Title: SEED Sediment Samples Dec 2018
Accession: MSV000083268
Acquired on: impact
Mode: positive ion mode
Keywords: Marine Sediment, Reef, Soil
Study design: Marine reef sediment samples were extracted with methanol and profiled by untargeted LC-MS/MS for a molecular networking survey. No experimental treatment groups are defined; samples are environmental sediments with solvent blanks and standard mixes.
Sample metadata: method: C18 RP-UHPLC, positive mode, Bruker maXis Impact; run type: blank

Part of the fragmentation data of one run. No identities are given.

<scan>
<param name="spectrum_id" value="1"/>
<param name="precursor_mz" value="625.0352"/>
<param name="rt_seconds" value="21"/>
<mass>475.9917 477.9887 540.0059 558.0159 622.0288 623.0319</mass>
<h>24 40 105 34 999 201</h>
</scan>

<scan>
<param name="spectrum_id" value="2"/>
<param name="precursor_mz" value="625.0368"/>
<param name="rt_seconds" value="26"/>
<mass>393.9694 455.9883 475.9930 477.9890 540.0061 558.0159 622.0289 623.0323</mass>
<h>22 21 21 42 109 35 999 186</h>
</scan>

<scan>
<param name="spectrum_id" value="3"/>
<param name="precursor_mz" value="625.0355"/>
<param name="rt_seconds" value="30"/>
<mass>393.9706 455.9857 475.9926 477.9895 540.0059 558.0168 622.0287 623.0317</mass>
<h>24 23 26 44 108 33 999 178</h>
</scan>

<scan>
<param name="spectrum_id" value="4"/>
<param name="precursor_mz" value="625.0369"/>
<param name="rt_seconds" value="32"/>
<mass>393.9684 455.9867 475.9932 477.9894 540.0062 558.0168 622.0291 623.0322</mass>
<h>23 22 21 38 114 37 999 184</h>
</scan>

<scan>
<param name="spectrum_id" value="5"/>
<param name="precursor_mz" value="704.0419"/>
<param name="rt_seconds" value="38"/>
<mass>602.0262 644.0114 645.0154 646.0129</mass>
<h>145 999 214 54</h>
</scan>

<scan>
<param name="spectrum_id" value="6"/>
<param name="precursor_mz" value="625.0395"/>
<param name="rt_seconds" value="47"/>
<mass>393.9691 455.9879 475.9935 477.9886 540.0059 558.0157 622.0288 623.0317</mass>
<h>26 20 23 47 125 33 999 183</h>
</scan>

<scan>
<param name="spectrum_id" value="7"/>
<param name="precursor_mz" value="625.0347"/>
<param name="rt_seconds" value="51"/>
<mass>393.9695 455.9863 475.9940 477.9893 540.0055 558.0161 622.0290 623.0319</mass>
<h>26 25 25 45 117 37 999 190</h>
</scan>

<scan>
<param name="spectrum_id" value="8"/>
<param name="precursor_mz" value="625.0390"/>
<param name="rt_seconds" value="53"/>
<mass>475.9927 477.9887 540.0059 558.0179 622.0289 623.0321</mass>
<h>23 46 113 38 999 173</h>
</scan>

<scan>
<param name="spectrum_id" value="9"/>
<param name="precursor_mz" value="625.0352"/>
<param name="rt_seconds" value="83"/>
<mass>393.9705 455.9872 475.9933 477.9877 540.0058 558.0162 622.0288 623.0315</mass>
<h>26 23 24 39 106 35 999 192</h>
</scan>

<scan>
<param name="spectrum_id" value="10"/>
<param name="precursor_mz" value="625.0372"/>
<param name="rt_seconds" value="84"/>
<mass>393.9695 455.9875 475.9928 477.9893 540.0057 558.0171 622.0287 623.0317</mass>
<h>29 24 30 48 125 40 999 187</h>
</scan>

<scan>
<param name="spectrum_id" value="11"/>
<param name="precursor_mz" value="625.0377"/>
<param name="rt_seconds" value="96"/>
<mass>393.9699 455.9857 475.9927 477.9884 540.0058 558.0157 622.0287 623.0316</mass>
<h>25 21 23 42 114 35 999 194</h>
</scan>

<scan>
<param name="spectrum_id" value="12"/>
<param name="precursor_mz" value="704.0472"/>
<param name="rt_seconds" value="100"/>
<mass>602.0219 644.0095 645.0140</mass>
<h>177 999 152</h>
</scan>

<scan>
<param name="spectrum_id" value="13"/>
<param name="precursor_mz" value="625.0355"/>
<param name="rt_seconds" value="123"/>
<mass>393.9704 455.9868 475.9940 477.9898 540.0063 558.0157 622.0288 623.0319</mass>
<h>23 22 21 46 126 31 999 182</h>
</scan>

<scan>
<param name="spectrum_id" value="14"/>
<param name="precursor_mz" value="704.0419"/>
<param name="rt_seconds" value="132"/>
<mass>582.0201 602.0181 644.0109 645.0159</mass>
<h>59 180 999 69</h>
</scan>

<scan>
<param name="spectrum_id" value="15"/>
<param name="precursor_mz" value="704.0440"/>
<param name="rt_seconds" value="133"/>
<mass>514.8254 602.0367 644.0101 645.0146</mass>
<h>48 71 999 115</h>
</scan>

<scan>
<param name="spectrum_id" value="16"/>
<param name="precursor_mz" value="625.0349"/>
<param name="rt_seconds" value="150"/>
<mass>393.9698 455.9850 475.9926 477.9876 540.0056 558.0161 622.0286 623.0312</mass>
<h>32 24 29 46 133 41 999 189</h>
</scan>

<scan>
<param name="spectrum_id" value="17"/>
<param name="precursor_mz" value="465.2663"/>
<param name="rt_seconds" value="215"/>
<mass>463.2500 465.2665</mass>
<h>117 999</h>
</scan>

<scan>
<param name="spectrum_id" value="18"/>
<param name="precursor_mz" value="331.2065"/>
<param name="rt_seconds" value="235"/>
<mass>152.8896 329.1913 331.2083</mass>
<h>51 121 999</h>
</scan>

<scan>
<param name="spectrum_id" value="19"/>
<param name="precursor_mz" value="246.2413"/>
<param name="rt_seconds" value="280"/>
<mass>70.0643 84.9566 88.0746 102.0903 106.0851 107.0880 124.0851 184.2041 202.2138 228.2308 229.2350 244.2009 246.2412</mass>
<h>34 11 130 25 79 18 15 33 60 223 39 26 999</h>
</scan>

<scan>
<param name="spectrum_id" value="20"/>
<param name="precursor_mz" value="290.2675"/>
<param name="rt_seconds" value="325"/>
<mass>88.0746 118.0830 122.0814 242.2465 243.2518 272.2575 288.2501 290.2688</mass>
<h>174 92 43 999 129 39 39 356</h>
</scan>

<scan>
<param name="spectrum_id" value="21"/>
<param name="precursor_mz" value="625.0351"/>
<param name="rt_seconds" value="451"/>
<mass>393.9697 455.9853 475.9926 477.9880 540.0049 558.0143 622.0286 623.0314</mass>
<h>23 22 29 51 105 40 999 179</h>
</scan>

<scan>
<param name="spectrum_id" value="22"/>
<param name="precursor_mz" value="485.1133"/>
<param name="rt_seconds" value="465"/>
<mass>283.0482 485.1124</mass>
<h>62 999</h>
</scan>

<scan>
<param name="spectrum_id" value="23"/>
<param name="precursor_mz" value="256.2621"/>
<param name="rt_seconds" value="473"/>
<mass>80.9460 88.0749 102.0910 256.2627</mass>
<h>47 112 37 999</h>
</scan>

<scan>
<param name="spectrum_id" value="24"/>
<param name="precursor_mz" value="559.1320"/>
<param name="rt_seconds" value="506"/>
<mass>80.9469 559.1301</mass>
<h>50 999</h>
</scan>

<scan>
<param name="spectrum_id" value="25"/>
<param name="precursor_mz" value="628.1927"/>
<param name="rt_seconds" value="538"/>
<mass>149.0421 223.0623 225.0444 266.9978 281.0480 285.0085 299.0609 341.0178 355.0690 356.0711 357.0653 359.0270 371.1006 429.0876</mass>
<h>90 450 157 241 246 274 258 168 999 374 149 153 202 95</h>
</scan>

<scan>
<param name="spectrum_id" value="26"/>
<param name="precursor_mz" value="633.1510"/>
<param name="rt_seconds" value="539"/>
<mass>223.0613 225.0428 268.9985 281.0483 287.0114 299.0598 301.0587 341.0192 355.0683 356.0704 357.0689 359.0233 373.0950 633.1494</mass>
<h>67 28 21 23 23 45 46 34 58 40 101 24 35 999</h>
</scan>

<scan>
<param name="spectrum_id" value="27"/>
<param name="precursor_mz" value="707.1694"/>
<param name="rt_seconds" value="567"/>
<mass>223.0622 225.0591 281.0549 287.0056 299.0579 301.0610 341.0152 355.0692 356.0732 357.0719 358.0613 361.0241 371.1000 707.1700</mass>
<h>25 16 19 14 13 23 15 45 22 70 17 14 16 999</h>
</scan>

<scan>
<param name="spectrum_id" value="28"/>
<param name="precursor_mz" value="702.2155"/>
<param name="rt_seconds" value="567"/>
<mass>223.0631 281.0511 285.0072 297.0782 299.0569 341.0192 355.0687 356.0681 357.0693 359.0260 371.1028 429.0874 430.0905 431.0856</mass>
<h>482 443 341 216 427 402 999 315 207 273 548 282 216 184</h>
</scan>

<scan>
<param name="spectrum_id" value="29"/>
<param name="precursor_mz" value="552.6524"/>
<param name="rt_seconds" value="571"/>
<mass>184.8878 282.2779 284.8078 295.2680 296.2553 550.6302</mass>
<h>68 133 90 53 70 999</h>
</scan>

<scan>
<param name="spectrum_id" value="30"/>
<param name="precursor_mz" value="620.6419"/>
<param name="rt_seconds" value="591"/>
<mass>289.9426 290.9271 331.9540 351.9562 393.9701 413.9741 415.9714 455.9874 457.9830 475.9939 477.9873 540.0052 541.0078 558.0167</mass>
<h>59 40 133 85 182 113 130 173 45 204 350 999 123 335</h>
</scan>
